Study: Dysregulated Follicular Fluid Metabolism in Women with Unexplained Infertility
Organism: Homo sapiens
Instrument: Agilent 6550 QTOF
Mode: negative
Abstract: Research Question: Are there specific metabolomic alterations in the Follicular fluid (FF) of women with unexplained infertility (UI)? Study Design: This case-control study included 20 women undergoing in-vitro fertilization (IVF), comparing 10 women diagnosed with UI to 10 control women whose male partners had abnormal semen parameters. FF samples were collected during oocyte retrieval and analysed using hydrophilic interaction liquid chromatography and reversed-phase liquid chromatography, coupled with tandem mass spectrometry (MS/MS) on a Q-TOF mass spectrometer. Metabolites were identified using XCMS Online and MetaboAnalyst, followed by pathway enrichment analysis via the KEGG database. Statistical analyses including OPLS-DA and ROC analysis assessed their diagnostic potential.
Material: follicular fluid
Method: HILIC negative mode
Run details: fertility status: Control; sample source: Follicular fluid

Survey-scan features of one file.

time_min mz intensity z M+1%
19.16 815.0034 7.4e2 - -
19.16 546.9847 7.2e2 - -
19.16 574.9939 7.2e2 - -
19.16 763.0149 7.1e2 - -
19.16 586.9994 6.7e2 - -
19.16 630.9942 6.2e2 - -
19.16 648.9985 6.0e2 - -
19.16 897.0031 5.6e2 - -
19.16 313.0915 5.0e2 - -
19.20 233.9983 1.2e3 - -
19.20 439.2745 9.9e2 - -
19.20 360.1283 8.6e2 - -
19.20 719.0026 7.6e2 - -
19.20 767.0028 7.0e2 - -
19.20 351.0865 7.0e2 - -
19.20 823.0067 7.0e2 - -
19.20 731.5100 7.0e2 - -
19.20 139.0008 6.7e2 - -
19.20 841.0126 6.6e2 - -
19.20 899.0149 6.5e2 - -
19.20 865.0003 6.4e2 - -
19.20 564.9817 6.0e2 - -
19.25 757.0019 9.1e2 - -
19.25 735.0007 8.9e2 - -
19.25 803.0080 8.3e2 - -
19.25 415.1406 7.4e2 - -
19.25 365.0414 7.2e2 - -
19.25 795.0083 7.0e2 - -
19.25 786.9895 6.4e2 - -
19.25 637.0055 6.0e2 - -
19.26 442.0967 7.7e2 - -
19.26 263.0473 7.5e2 - -
19.26 747.0023 7.0e2 - -
19.26 881.0062 6.7e2 - -
19.26 245.0913 6.6e2 - -
19.26 281.0493 6.5e2 - -
19.26 951.5607 6.4e2 - -
19.26 808.9891 5.1e2 - -
19.28 853.0093 8.1e2 - -
19.28 422.1035 8.0e2 - -
19.28 432.1323 7.3e2 - -
19.28 646.9791 7.3e2 - -
19.28 923.0056 7.2e2 - -
19.28 819.0035 6.9e2 - -
19.28 496.9886 6.9e2 - -
19.28 539.0032 6.7e2 - -
19.28 125.9418 5.5e2 - -
19.28 804.9926 5.4e2 - -
19.28 553.0022 5.1e2 - -
19.32 307.0291 1.5e3 - -
19.32 289.0624 1.3e3 - -
19.32 731.0065 9.3e2 - -
19.32 717.0006 9.2e2 - -
19.32 544.2022 8.1e2 - -
19.32 821.0095 8.1e2 - -
19.32 850.9999 7.6e2 - -
19.32 644.9990 7.3e2 - -
19.32 602.9998 7.2e2 - -
19.32 472.1629 7.2e2 - -
19.32 791.0043 7.2e2 - -
19.32 658.9803 6.9e2 - -
19.32 735.4444 6.5e2 - -
19.32 871.0070 5.9e2 - -
19.32 328.0369 5.6e2 - -
19.32 580.9924 5.4e2 - -
19.32 999.0221 5.2e2 - -
19.35 343.0653 1.0e3 - -
19.35 724.9992 8.8e2 - -
19.35 501.1682 8.1e2 - -
19.35 851.0086 8.1e2 - -
19.35 754.9977 8.1e2 - -
19.35 669.0040 7.6e2 - -
19.35 933.0197 6.8e2 - -
19.35 726.9995 6.7e2 - -
19.35 983.0198 6.4e2 - -
19.35 576.9943 6.1e2 - -
19.35 465.2915 6.1e2 - -
19.35 935.0163 5.6e2 - -
19.41 442.1333 9.0e2 - -
19.41 736.9951 8.6e2 - -
19.41 797.0087 8.0e2 - -
19.41 390.3052 7.7e2 - -
19.41 298.0259 7.0e2 - -
19.41 672.9985 6.6e2 - -
19.41 887.0063 6.3e2 - -
19.41 728.9982 6.2e2 - -
19.41 977.0131 6.1e2 - -
19.41 568.9880 4.8e2 - -
19.46 318.0543 1.1e3 - -
19.46 622.9959 9.0e2 - -
19.46 624.9997 8.2e2 - -
19.46 739.0077 7.3e2 - -
19.46 945.0017 7.2e2 - -
19.46 897.0151 6.7e2 - -
19.46 304.0553 6.7e2 - -
19.46 973.0142 5.6e2 - -
19.46 923.0181 5.4e2 - -
19.51 634.9986 7.6e2 - -
19.51 546.9910 7.6e2 - -
19.51 651.0048 7.6e2 - -
19.51 620.9991 7.6e2 - -
19.51 913.0163 6.7e2 - -
19.51 845.0006 6.3e2 - -
19.51 891.0146 6.1e2 - -
19.56 424.0864 9.8e2 - -
19.56 801.0094 8.3e2 - -
19.56 681.0032 7.7e2 - -
19.56 193.0507 7.5e2 - -
19.56 584.9991 7.1e2 - -
19.56 959.0124 6.3e2 - -
19.56 995.0252 5.8e2 - -
19.56 514.9817 5.5e2 - -
19.64 502.2008 1.1e3 - -
19.64 389.1094 1.1e3 - -
19.64 488.1561 8.6e2 - -
19.64 689.0032 8.0e2 - -
19.64 885.0041 7.5e2 - -
19.64 409.2630 7.4e2 - -
19.64 663.0049 7.0e2 - -
19.64 941.0175 6.3e2 - -
19.64 877.0156 6.0e2 - -
19.64 526.9801 5.7e2 - -
19.64 457.3090 5.6e2 - -
19.70 707.0033 9.3e2 - -
19.70 704.9953 8.8e2 - -
19.70 835.0095 7.5e2 - -
19.70 664.9853 6.4e2 - -
19.70 903.0162 6.2e2 - -
19.74 277.0452 9.9e2 - -
19.74 592.9986 8.3e2 - -
19.74 779.0015 7.9e2 - -
19.74 821.0140 7.7e2 - -
19.74 769.0068 7.0e2 - -
19.74 573.2384 6.9e2 - -
19.74 351.0887 6.3e2 - -
19.74 818.9969 6.2e2 - -
19.74 554.9976 5.9e2 - -
19.74 644.9853 5.3e2 - -
19.83 709.0065 8.0e2 - -
19.83 374.0816 7.6e2 - -
19.83 733.0057 7.6e2 - -
19.83 783.3748 7.3e2 - -
19.83 713.0027 7.2e2 - -
19.83 421.2995 6.6e2 - -
19.83 147.0050 6.4e2 - -
19.83 510.9908 6.0e2 - -
19.83 843.1265 5.2e2 - -
19.88 805.0046 7.6e2 - -
19.88 612.9874 5.7e2 - -
19.88 492.9998 5.5e2 - -
19.92 829.0119 6.6e2 - -
19.92 905.0105 6.5e2 - -
19.92 963.0059 6.2e2 - -
19.92 637.0641 6.0e2 - -
20.01 473.1624 1.2e3 - -
20.01 771.0126 7.7e2 - -
20.01 631.4949 7.5e2 - -
20.01 676.9973 7.4e2 - -
20.01 481.1269 6.8e2 - -
20.01 731.5096 6.7e2 - -
20.01 540.9898 5.8e2 - -
20.01 522.9950 5.7e2 - -
20.01 349.0812 5.1e2 - -
20.06 362.1290 1.4e3 - -
20.06 361.0956 1.2e3 - -
20.06 886.9903 7.2e2 - -
20.06 538.9942 6.6e2 - -
20.06 138.0159 6.3e2 - -
20.10 590.9913 8.8e2 - -
20.10 669.0042 8.3e2 - -
20.10 401.0730 6.3e2 - -
20.10 893.0156 6.3e2 - -
20.16 773.5558 8.8e2 - -
20.16 187.0193 8.3e2 - -
20.16 433.1639 8.2e2 - -
20.16 895.0206 6.9e2 - -
20.16 116.9926 6.0e2 - -
20.22 558.1920 1.1e3 - -
20.22 635.0053 8.1e2 - -
20.26 401.1250 1.2e3 - -
20.26 309.0441 9.4e2 - -
20.26 646.2330 9.1e2 - -
20.26 801.0124 7.5e2 - -
20.26 365.0421 7.4e2 - -
20.26 177.0356 6.7e2 - -
20.26 907.5891 5.6e2 - -
20.32 812.9981 8.5e2 - -
20.37 513.1691 8.4e2 - -
20.37 949.0008 8.0e2 - -
20.37 964.9965 7.2e2 - -
20.42 722.9925 1.3e3 - -
20.42 215.0252 7.7e2 - -
20.50 658.9921 1.3e3 - -
20.50 797.6389 1.3e3 - -
20.50 786.9996 1.3e3 - -
20.50 726.9946 1.2e3 - -
20.50 640.9910 1.1e3 - -
20.50 815.0030 1.1e3 - -
20.50 646.9851 1.0e3 - -
20.50 833.0053 9.9e2 - -
